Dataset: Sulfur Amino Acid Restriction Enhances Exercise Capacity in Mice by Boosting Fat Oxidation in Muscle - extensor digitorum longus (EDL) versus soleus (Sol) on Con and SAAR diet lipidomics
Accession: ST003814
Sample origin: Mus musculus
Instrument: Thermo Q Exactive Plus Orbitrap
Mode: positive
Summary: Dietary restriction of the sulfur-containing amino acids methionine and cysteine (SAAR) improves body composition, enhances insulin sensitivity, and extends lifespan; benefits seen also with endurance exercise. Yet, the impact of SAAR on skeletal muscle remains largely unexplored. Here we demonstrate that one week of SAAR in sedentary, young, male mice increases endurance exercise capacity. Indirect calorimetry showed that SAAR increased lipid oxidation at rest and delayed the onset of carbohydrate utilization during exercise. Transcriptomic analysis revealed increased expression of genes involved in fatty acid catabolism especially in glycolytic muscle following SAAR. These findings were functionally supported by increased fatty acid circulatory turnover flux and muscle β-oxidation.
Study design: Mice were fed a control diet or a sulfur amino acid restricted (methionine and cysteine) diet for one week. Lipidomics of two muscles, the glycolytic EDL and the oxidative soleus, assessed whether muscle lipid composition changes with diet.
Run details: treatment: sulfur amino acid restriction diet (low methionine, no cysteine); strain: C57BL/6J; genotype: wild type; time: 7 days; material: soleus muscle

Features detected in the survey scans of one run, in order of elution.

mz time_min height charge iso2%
836.519 13.60 3.0e6 1 18
772.727 13.60 1.4e6 1 14
750.504 13.60 7.1e5 1 -
840.548 13.60 5.4e5 1 -
731.918 13.60 5.0e5 1 -
411.382 13.60 4.2e5 - -
723.600 13.63 2.0e6 1 13
445.366 13.63 1.7e6 1 6
738.504 13.63 1.6e6 1 -
707.605 13.63 1.5e6 1 12
683.607 13.63 1.2e6 - -
788.722 13.63 1.1e6 1 17
720.496 13.63 9.9e5 1 -
770.510 13.63 9.6e5 1 -
784.727 13.63 8.1e5 - -
800.722 13.63 8.0e5 1 -
412.317 13.63 7.5e5 1 -
704.627 13.63 7.1e5 - -
759.670 13.63 6.3e5 1 -
802.738 13.63 6.1e5 - -
642.316 13.63 5.6e5 1 -
816.551 13.63 5.3e5 - -
786.744 13.63 5.2e5 1 -
743.675 13.63 5.1e5 1 -
746.674 13.63 4.2e5 1 -
654.257 13.65 2.3e6 1 -
649.302 13.65 1.5e6 1 -
790.572 13.65 9.8e5 1 16
699.638 13.65 9.2e5 1 -
774.707 13.65 8.9e5 1 15
423.361 13.65 5.8e5 1 -
425.376 13.65 5.1e5 1 -
730.682 13.65 4.2e5 1 -
692.333 13.65 3.5e5 - -
665.596 13.65 3.4e5 1 -
822.598 13.67 2.1e6 1 14
339.344 13.67 9.4e5 - -
413.265 13.67 6.2e5 1 -
411.360 13.67 4.7e5 1 -
430.375 13.67 4.4e5 - -
437.434 13.67 3.7e5 - -
553.389 13.67 3.4e5 - -
413.376 13.67 3.3e5 - -
427.392 13.67 3.3e5 1 -
440.445 13.67 3.2e5 - -
288.289 13.67 3.2e5 - -
385.345 13.70 1.1e6 1 -
423.418 13.70 8.8e5 1 -
742.572 13.70 8.1e5 1 -
647.502 13.70 7.3e5 1 -
844.582 13.70 6.6e5 1 -
674.285 13.70 6.4e5 - -
713.654 13.70 6.0e5 1 -
762.599 13.70 5.7e5 1 -
864.588 13.70 5.5e5 1 -
747.599 13.70 5.3e5 1 -
766.573 13.70 3.7e5 1 -
613.270 13.70 3.5e5 - -
516.425 13.70 3.4e5 - -
677.431 13.72 5.0e5 - -
690.505 13.74 1.3e6 1 -
690.540 13.74 5.6e5 1 -
845.527 13.74 3.9e5 - -
963.903 13.77 1.4e6 1 -
817.555 13.77 4.9e5 2 -
776.556 13.77 4.6e5 - -
805.838 13.79 2.4e6 1 -
807.310 13.81 1.7e6 1 -
923.684 13.81 3.2e5 - -
807.295 13.84 2.3e6 1 -
764.555 13.84 8.8e5 1 -
759.240 13.84 6.5e5 1 -
804.380 13.84 3.3e5 - -
838.536 13.86 9.6e5 1 -
692.557 13.86 8.3e5 1 -
759.228 13.86 6.4e5 1 -
776.522 13.86 6.3e5 1 -
806.304 13.86 3.7e5 - -
757.901 13.88 7.5e5 1 -
781.868 13.88 4.5e5 - -
807.843 13.88 3.4e5 - -
830.553 13.90 1.0e6 - -
790.537 13.93 1.5e6 - -
844.524 13.93 6.0e5 - -
742.572 13.93 5.2e5 - -
783.272 13.93 4.3e5 - -
804.551 13.95 2.3e6 1 -
814.570 13.95 1.5e6 1 -
864.620 13.95 6.8e5 1 91
879.657 13.95 5.3e5 1 -
788.558 13.95 3.4e5 - -
766.573 13.97 1.6e6 1 13
369.350 13.97 1.3e6 1 -
445.366 13.97 7.1e5 - -
816.589 13.97 6.5e5 1 -
384.325 13.97 5.4e5 1 -
693.684 13.97 4.8e5 1 -
778.571 13.97 3.9e5 1 -
814.535 14.00 2.5e6 1 11
792.553 14.00 2.2e6 1 -
744.551 14.00 9.7e5 - -
447.345 14.00 7.1e5 1 -
383.330 14.00 6.2e5 1 13
437.434 14.00 4.5e5 - -
768.550 14.00 4.1e5 - -
890.635 14.00 3.3e5 - -
785.289 14.00 3.2e5 - -
717.559 14.02 4.0e5 - -
532.410 14.02 3.8e5 - -
833.344 14.02 3.5e5 1 -
623.480 14.04 3.4e5 - -
783.883 14.04 3.2e5 - -
694.458 14.07 1.9e6 1 15
623.502 14.07 1.8e6 1 10
677.431 14.07 1.7e6 1 -
512.430 14.07 1.3e6 1 -
809.315 14.07 5.3e5 1 -
765.198 14.07 4.6e5 1 -
745.555 14.07 4.1e5 - -
667.611 14.07 3.8e5 1 -
785.278 14.07 3.7e5 - -
786.502 14.09 3.2e6 1 9
713.654 14.09 2.7e6 1 13
718.573 14.09 2.0e6 1 10
807.850 14.09 4.4e5 1 -
623.471 14.09 4.0e5 - -
881.637 14.09 3.6e5 1 -
792.587 14.09 3.4e5 - -
517.424 14.09 3.3e5 1 -
882.598 14.11 1.2e6 1 -
642.316 14.11 1.1e6 1 -
397.366 14.11 9.2e5 1 15
446.362 14.11 5.2e5 - -
659.342 14.11 3.8e5 1 -
763.850 14.11 3.8e5 - -
722.511 14.13 1.4e6 1 -
753.586 14.13 5.9e5 1 -
458.101 14.16 5.6e5 1 -
735.202 14.18 7.7e5 1 -
746.510 14.18 4.5e5 1 -
482.362 14.18 3.5e5 - -
864.551 14.18 3.2e5 1 -
536.164 14.20 2.8e6 1 23
733.928 14.20 6.0e5 1 -
724.527 14.23 8.3e5 1 -
812.517 14.25 2.5e6 1 12
812.554 14.25 2.2e6 1 -
649.518 14.25 1.3e6 1 9
733.938 14.25 4.7e5 - -
622.540 14.25 4.3e5 1 -
554.477 14.25 3.2e5 - -
789.832 14.25 3.2e5 1 -
631.446 14.27 9.0e5 1 -
552.461 14.27 4.5e5 1 -
674.510 14.30 6.9e5 1 -
769.581 14.30 4.9e5 - -
429.371 14.32 2.7e6 - -
840.551 14.32 2.2e6 1 -
757.622 14.32 1.5e6 1 12
761.263 14.37 1.1e6 1 9
877.699 14.37 4.0e5 1 -
759.917 14.41 1.4e6 1 13
774.541 14.41 1.1e6 - -
586.437 14.41 9.6e5 1 -
798.539 14.41 7.9e5 1 -
771.572 14.41 7.6e5 2 -
761.245 14.41 7.3e5 1 15
733.621 14.43 2.1e6 1 13
692.521 14.43 1.3e6 1 12
846.598 14.43 1.3e6 1 15
818.635 14.43 4.8e5 1 -
793.556 14.46 1.9e6 - -
728.602 14.48 1.2e6 1 15
800.517 14.48 3.8e5 1 -
816.552 14.50 2.5e6 1 18
783.635 14.50 1.2e6 1 -
607.390 14.50 1.1e6 1 -
814.570 14.50 1.0e6 1 -
385.272 14.50 7.7e5 1 -
561.559 14.50 5.8e5 1 -
650.643 14.50 5.7e5 1 -
526.388 14.50 4.1e5 - -
665.594 14.50 3.9e5 1 -
445.366 14.50 3.9e5 1 -
747.877 14.50 3.8e5 1 -
563.575 14.53 2.1e6 1 -
657.592 14.53 1.5e6 1 12
552.404 14.53 1.2e6 1 -
730.537 14.53 1.1e6 1 -
430.375 14.53 9.0e5 - -
607.507 14.53 8.4e5 1 -
714.657 14.53 6.3e5 1 -
732.589 14.53 5.2e5 1 -
266.283 14.53 4.9e5 - -
444.419 14.53 4.7e5 - -
729.649 14.53 4.7e5 1 -
749.176 14.53 4.5e5 1 -
613.270 14.53 3.3e5 - -
699.603 14.53 3.3e5 - -
700.605 14.53 3.2e5 - -
